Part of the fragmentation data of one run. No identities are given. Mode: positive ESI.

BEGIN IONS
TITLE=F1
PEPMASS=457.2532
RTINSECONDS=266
84.082 193
86.099 189
120.081 203
129.102 999
136.076 239
181.134 164
183.148 278
185.164 391
211.143 166
226.116 376
244.130 219
313.150 167
341.147 286
358.170 216
END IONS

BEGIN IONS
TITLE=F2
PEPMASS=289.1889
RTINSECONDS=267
84.083 224
86.098 108
93.071 24
103.055 99
120.081 999
121.084 92
129.102 407
130.088 28
130.101 23
147.113 28
184.099 26
201.123 106
218.150 135
233.164 45
END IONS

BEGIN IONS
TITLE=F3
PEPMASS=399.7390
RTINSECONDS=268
84.083 333
91.056 236
110.071 356
120.080 252
129.102 999
136.073 321
147.112 238
155.115 197
169.129 298
185.163 208
215.138 229
229.154 257
244.129 206
313.151 254
END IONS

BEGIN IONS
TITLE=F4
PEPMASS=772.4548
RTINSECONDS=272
147.076 92
187.145 94
200.103 87
215.136 150
301.114 98
301.147 101
386.731 119
388.182 91
400.180 94
468.245 103
485.267 138
513.265 139
515.281 105
772.455 999
END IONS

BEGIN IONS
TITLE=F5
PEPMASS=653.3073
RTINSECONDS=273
136.075 678
175.118 217
183.112 209
183.149 75
201.123 999
202.125 95
211.106 75
229.117 196
244.091 84
279.097 114
368.228 164
385.255 306
556.318 300
557.321 108
END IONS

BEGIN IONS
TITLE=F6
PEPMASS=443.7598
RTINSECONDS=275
84.083 198
110.072 629
127.087 173
129.102 506
136.076 472
141.101 252
145.028 289
156.077 999
169.095 280
177.054 841
186.123 712
224.175 172
269.160 267
270.181 187
END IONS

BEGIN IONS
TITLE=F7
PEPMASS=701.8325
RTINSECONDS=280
129.102 126
136.074 218
175.117 143
199.107 665
227.102 999
228.103 111
243.063 187
271.060 129
289.069 179
326.170 382
368.226 120
385.253 115
556.318 319
701.832 402
END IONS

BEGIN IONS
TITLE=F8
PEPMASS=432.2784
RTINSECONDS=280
86.097 77
120.080 135
121.028 179
129.101 310
136.075 188
143.118 212
147.043 929
148.046 152
156.076 97
177.019 122
201.122 77
222.113 97
271.059 999
272.061 112
END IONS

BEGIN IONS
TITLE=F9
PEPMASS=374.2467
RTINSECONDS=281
84.083 210
86.098 178
112.088 312
120.081 393
129.102 537
140.081 133
157.108 240
217.133 347
259.155 999
260.158 208
276.180 344
287.148 180
304.174 183
347.218 374
END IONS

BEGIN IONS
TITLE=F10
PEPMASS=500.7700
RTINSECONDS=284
86.097 150
129.101 190
130.065 159
132.081 155
136.075 106
157.133 238
158.091 131
159.091 999
160.095 122
170.060 305
175.118 152
186.087 202
257.123 171
400.195 134
END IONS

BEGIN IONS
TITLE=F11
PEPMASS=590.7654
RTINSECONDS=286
84.083 280
86.098 307
110.072 999
129.102 921
136.076 496
155.119 255
200.139 318
251.148 253
322.154 312
534.228 433
576.765 279
577.271 304
582.254 305
590.766 738
END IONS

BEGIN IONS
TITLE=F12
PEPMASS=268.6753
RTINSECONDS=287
84.083 364
91.056 504
92.058 77
107.050 126
118.067 65
119.049 445
120.052 95
129.102 449
130.107 53
136.076 999
137.078 56
147.044 213
152.143 97
197.165 140
END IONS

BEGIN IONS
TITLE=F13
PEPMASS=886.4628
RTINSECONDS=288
129.102 127
147.077 157
260.158 105
271.058 999
272.064 214
301.075 91
343.159 177
433.112 162
610.280 110
627.305 98
723.367 149
725.203 138
740.392 131
886.455 224
END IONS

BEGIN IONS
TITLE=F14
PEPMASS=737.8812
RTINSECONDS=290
120.080 100
129.102 109
199.106 58
213.087 102
217.134 146
230.112 999
231.117 117
245.127 77
271.060 162
346.172 59
457.272 68
609.326 59
664.342 58
737.881 321
END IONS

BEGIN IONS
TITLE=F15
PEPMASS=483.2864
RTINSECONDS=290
126.055 220
129.101 482
144.066 102
169.133 999
170.136 131
171.077 194
189.087 236
197.128 585
226.154 582
227.157 103
231.169 105
328.222 623
329.226 119
353.217 121
END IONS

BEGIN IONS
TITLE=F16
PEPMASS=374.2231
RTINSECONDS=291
86.098 171
103.054 156
120.080 999
121.085 211
129.102 624
166.084 200
167.118 186
169.096 173
169.135 142
183.152 173
186.124 217
199.106 167
226.158 199
287.170 284
END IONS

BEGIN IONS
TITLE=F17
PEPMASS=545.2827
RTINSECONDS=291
110.072 540
120.080 391
129.102 999
130.087 281
136.077 604
159.092 446
197.127 425
215.104 280
217.080 283
226.153 454
245.077 279
298.154 296
360.221 468
383.077 369
END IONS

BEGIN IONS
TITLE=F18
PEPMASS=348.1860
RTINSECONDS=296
100.077 25
112.111 83
120.081 41
123.044 999
124.048 77
129.138 37
137.058 60
165.054 164
221.128 26
222.112 743
223.115 101
224.117 26
293.185 195
294.186 37
END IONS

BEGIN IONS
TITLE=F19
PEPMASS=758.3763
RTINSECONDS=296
136.075 223
175.119 190
183.149 321
199.107 583
211.143 320
227.102 999
326.170 466
340.185 521
385.255 290
556.317 397
671.350 193
701.833 371
702.333 225
758.377 928
END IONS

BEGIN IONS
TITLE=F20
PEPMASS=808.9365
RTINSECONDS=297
120.082 181
129.101 585
147.044 127
147.076 215
200.137 156
207.102 156
228.169 139
246.143 164
271.059 276
342.174 155
343.193 144
736.405 142
807.404 227
808.933 999
END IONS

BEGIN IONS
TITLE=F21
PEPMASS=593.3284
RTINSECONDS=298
120.080 292
129.066 252
129.102 469
136.076 651
155.082 252
177.052 146
200.102 999
235.145 186
271.060 343
271.174 418
292.127 209
295.163 356
299.173 247
318.146 129
END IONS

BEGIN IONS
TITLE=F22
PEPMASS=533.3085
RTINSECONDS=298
84.083 113
113.071 270
120.083 83
129.102 999
136.074 192
161.074 86
186.122 191
214.116 138
226.117 91
245.184 101
292.163 167
373.278 88
431.205 110
530.272 94
END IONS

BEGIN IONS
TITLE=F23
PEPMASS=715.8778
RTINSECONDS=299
120.079 486
129.102 620
147.044 999
157.134 741
185.164 481
186.087 396
231.096 476
268.164 438
271.058 630
293.183 455
379.195 751
397.205 535
508.240 547
529.300 450
END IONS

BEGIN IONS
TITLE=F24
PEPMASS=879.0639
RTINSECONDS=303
129.100 204
147.042 52
271.056 999
272.059 216
289.065 75
293.095 51
433.105 235
434.106 50
725.195 208
726.197 76
865.464 358
865.966 365
866.464 154
866.970 67
END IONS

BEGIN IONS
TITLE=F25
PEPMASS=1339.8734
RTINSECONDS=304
271.056 999
272.058 179
273.059 28
433.105 295
434.109 70
725.195 377
726.199 192
727.204 53
887.247 543
888.251 271
889.250 87
890.258 31
END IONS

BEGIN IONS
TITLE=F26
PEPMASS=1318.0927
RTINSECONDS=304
129.100 73
185.160 73
271.056 458
272.062 59
433.102 176
725.198 198
726.202 112
865.463 995
865.966 999
866.466 606
866.964 252
867.473 115
887.246 369
888.250 170
END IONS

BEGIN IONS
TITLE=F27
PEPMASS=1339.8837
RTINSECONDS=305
147.042 130
271.057 999
272.061 206
293.099 93
294.101 36
433.108 328
434.115 82
725.199 369
726.204 202
727.207 49
887.253 482
888.256 266
889.255 91
917.269 37
END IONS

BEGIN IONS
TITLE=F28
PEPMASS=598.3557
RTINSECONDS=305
120.080 617
129.102 901
136.076 466
157.095 613
169.133 839
183.147 473
197.127 759
201.122 519
271.056 999
463.285 678
486.249 617
486.757 400
503.287 685
539.256 400
END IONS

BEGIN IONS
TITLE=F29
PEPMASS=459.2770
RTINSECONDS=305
86.097 151
117.038 76
119.048 87
120.077 122
129.103 85
145.025 165
147.042 162
169.133 200
177.052 347
187.104 123
197.126 111
271.056 999
272.062 216
301.068 331
END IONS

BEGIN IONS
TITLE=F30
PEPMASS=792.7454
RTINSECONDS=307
129.101 133
136.073 84
230.111 96
271.058 208
301.068 120
486.252 150
607.312 99
732.392 97
738.054 119
738.386 108
782.403 85
786.733 94
787.405 141
792.746 999
END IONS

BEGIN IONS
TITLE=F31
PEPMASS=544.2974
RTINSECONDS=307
86.098 180
120.081 242
129.102 999
130.049 347
147.076 292
183.148 171
201.123 372
207.112 186
254.112 182
276.169 223
326.170 352
386.166 186
457.239 389
491.260 173
END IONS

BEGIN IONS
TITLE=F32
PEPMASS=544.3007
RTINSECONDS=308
120.081 296
129.103 999
130.050 276
147.077 283
183.149 212
201.124 419
207.113 243
229.119 165
230.077 175
276.171 165
326.171 392
386.167 245
412.221 164
457.240 357
END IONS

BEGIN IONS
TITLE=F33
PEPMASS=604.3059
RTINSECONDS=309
84.084 623
120.081 593
129.102 999
136.078 466
157.097 455
159.092 466
169.099 528
215.138 503
243.100 460
249.111 980
250.115 929
293.186 650
298.178 479
311.196 450
END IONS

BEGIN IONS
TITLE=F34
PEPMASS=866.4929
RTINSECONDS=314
129.101 10
147.042 5
174.057 7
177.055 7
271.058 12
289.073 6
323.115 8
844.109 12
866.493 999
END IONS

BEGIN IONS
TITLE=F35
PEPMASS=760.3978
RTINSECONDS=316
129.102 105
136.075 818
183.112 393
201.122 999
202.125 133
229.117 264
279.095 137
446.733 212
448.215 126
684.362 124
754.392 149
754.725 105
757.416 127
760.394 359
END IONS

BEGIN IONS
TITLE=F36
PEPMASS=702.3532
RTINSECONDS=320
129.100 498
130.048 211
147.074 418
183.146 606
185.053 203
211.140 187
213.047 182
230.073 845
326.166 999
327.125 287
327.168 178
555.232 186
587.818 329
588.319 240
END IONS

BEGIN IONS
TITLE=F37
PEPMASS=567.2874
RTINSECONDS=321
120.079 969
129.100 857
166.084 999
183.146 194
187.104 299
207.109 325
230.073 206
253.114 717
254.113 195
326.165 422
343.194 212
386.161 206
440.205 244
457.234 276
END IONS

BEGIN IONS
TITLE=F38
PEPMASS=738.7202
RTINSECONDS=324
129.101 146
157.095 106
169.132 112
197.126 160
203.063 89
211.141 100
300.116 172
371.151 120
425.234 126
454.191 96
462.261 90
472.282 999
473.285 212
704.365 103
END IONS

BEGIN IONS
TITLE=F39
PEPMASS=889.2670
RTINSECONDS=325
111.043 50
139.037 61
147.043 999
148.046 106
213.089 72
257.079 59
271.057 581
272.061 129
273.070 123
275.088 74
293.099 672
294.102 105
433.107 81
725.199 74
END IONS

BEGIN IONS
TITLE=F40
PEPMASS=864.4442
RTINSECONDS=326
185.162 498
199.106 235
213.157 999
227.101 495
326.167 270
326.239 183
556.314 209
701.826 668
702.329 499
702.833 161
758.369 218
758.870 204
862.448 173
864.449 245
END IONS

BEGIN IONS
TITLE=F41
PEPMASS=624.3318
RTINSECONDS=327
120.079 87
129.101 73
166.084 152
185.162 67
187.106 49
253.115 163
326.166 60
393.966 36
455.982 36
477.982 60
539.999 147
558.009 56
570.313 45
622.021 999
END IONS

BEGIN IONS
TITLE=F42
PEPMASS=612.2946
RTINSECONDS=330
86.097 71
120.080 90
129.100 169
197.093 68
214.114 131
230.075 79
240.134 101
244.127 70
263.135 999
264.139 194
329.142 105
458.181 76
504.277 74
602.233 79
END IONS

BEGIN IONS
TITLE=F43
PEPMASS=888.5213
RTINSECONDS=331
129.053 51
271.057 999
272.061 184
398.338 57
433.107 126
434.113 65
725.198 170
726.201 67
870.513 118
871.514 61
884.485 65
885.489 99
886.504 247
888.516 136
END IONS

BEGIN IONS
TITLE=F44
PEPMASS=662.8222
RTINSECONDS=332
110.071 103
120.080 103
129.102 200
136.075 79
173.128 458
174.128 81
201.122 152
227.102 94
230.074 114
240.132 84
263.137 999
264.141 184
359.116 91
602.241 84
END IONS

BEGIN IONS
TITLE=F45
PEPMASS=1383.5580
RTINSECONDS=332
147.042 164
221.101 280
249.097 318
271.057 301
292.141 307
293.100 219
320.129 435
389.231 164
435.161 685
725.211 182
887.259 177
1371.831 177
1372.265 157
1383.563 999
END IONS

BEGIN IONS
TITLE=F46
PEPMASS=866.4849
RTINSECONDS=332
120.081 33
129.101 47
243.104 21
253.192 23
263.136 31
862.454 740
863.458 999
864.461 556
866.482 331
END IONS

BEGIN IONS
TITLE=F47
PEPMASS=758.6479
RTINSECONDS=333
129.102 999
136.075 344
182.080 143
183.150 166
186.122 204
201.124 158
227.104 145
243.146 300
276.170 163
342.211 201
427.226 273
435.717 371
436.219 165
572.275 154
END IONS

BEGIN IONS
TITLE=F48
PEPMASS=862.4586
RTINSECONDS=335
129.102 57
147.044 31
159.089 48
169.106 32
186.122 29
233.147 30
263.134 36
271.061 35
326.166 28
682.338 33
859.462 28
860.134 29
860.442 62
862.458 999
END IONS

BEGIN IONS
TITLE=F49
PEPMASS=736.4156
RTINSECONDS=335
86.098 206
129.102 250
136.074 329
183.149 461
189.124 387
211.142 492
456.242 236
480.267 250
537.289 999
537.791 467
577.305 214
585.815 295
586.318 300
732.401 325
END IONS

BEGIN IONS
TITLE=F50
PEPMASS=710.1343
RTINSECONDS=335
110.071 230
129.103 253
169.133 113
173.129 143
183.113 107
263.138 999
264.142 178
363.706 146
377.702 203
378.206 133
434.242 133
543.308 125
543.808 112
617.339 142
END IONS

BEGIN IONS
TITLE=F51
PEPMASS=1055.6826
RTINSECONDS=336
110.072 774
120.082 231
129.101 215
130.063 232
159.091 682
204.083 262
209.104 292
349.159 347
377.156 666
448.188 269
563.218 647
564.220 238
1051.166 298
1055.686 999
END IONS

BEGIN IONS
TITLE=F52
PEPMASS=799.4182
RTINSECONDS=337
129.100 287
136.076 291
169.095 192
183.149 275
199.071 192
211.142 234
244.094 221
326.168 708
344.111 999
345.117 314
425.238 251
506.163 213
556.332 332
557.336 201
END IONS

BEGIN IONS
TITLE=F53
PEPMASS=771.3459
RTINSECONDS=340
129.102 414
136.077 299
159.091 699
170.059 299
171.091 395
181.098 318
204.112 326
211.142 283
215.080 378
314.147 441
360.154 999
361.156 295
395.171 572
567.251 259
END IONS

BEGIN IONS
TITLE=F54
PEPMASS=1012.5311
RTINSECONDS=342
129.102 299
271.057 335
326.171 438
425.236 430
457.205 295
556.334 798
557.333 347
782.364 407
859.474 295
859.811 544
860.139 294
881.436 410
882.448 312
1012.536 999
END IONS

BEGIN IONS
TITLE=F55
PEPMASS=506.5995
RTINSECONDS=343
120.080 999
129.100 223
157.107 184
159.090 294
166.087 353
183.116 151
201.126 213
231.117 149
235.109 240
263.099 192
284.138 154
306.184 156
398.341 187
429.209 225
END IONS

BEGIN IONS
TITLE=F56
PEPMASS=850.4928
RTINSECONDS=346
850.497 999
END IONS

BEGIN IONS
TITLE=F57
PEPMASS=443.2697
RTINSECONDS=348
85.031 27
129.055 35
398.341 999
399.344 287
400.346 44
END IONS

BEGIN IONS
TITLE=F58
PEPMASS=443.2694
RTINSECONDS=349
85.029 79
97.030 29
98.098 28
129.054 43
147.062 20
398.341 999
399.345 370
400.349 55
END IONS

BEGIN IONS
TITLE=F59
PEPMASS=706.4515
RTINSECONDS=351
263.139 9
704.431 13
706.451 999
END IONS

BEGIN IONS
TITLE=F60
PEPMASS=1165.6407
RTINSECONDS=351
852.509 999
853.513 471
854.516 155
855.518 28
END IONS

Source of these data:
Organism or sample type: Solanum tuberosum
Instrument: maXis Impact
Study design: Metabolites of potato tubers were profiled by C18 LC-MS/MS in positive mode. Six potato types with white, red or purple flesh were compared after six processing methods (raw, baked, fried, chipped, microwaved, steamed), with three replicates each.
Preparation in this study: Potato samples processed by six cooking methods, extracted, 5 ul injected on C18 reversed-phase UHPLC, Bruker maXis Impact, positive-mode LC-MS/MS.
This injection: treatment: Baked; flesh color: Red; method: C18 reversed-phase, positive polarity, maXis Impact; strain: Mountain Rose; material: potato tuber
Data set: Potato Metabolites - C18-LC-MS/MS - Positive Polarity
Keywords: Potato metabolites
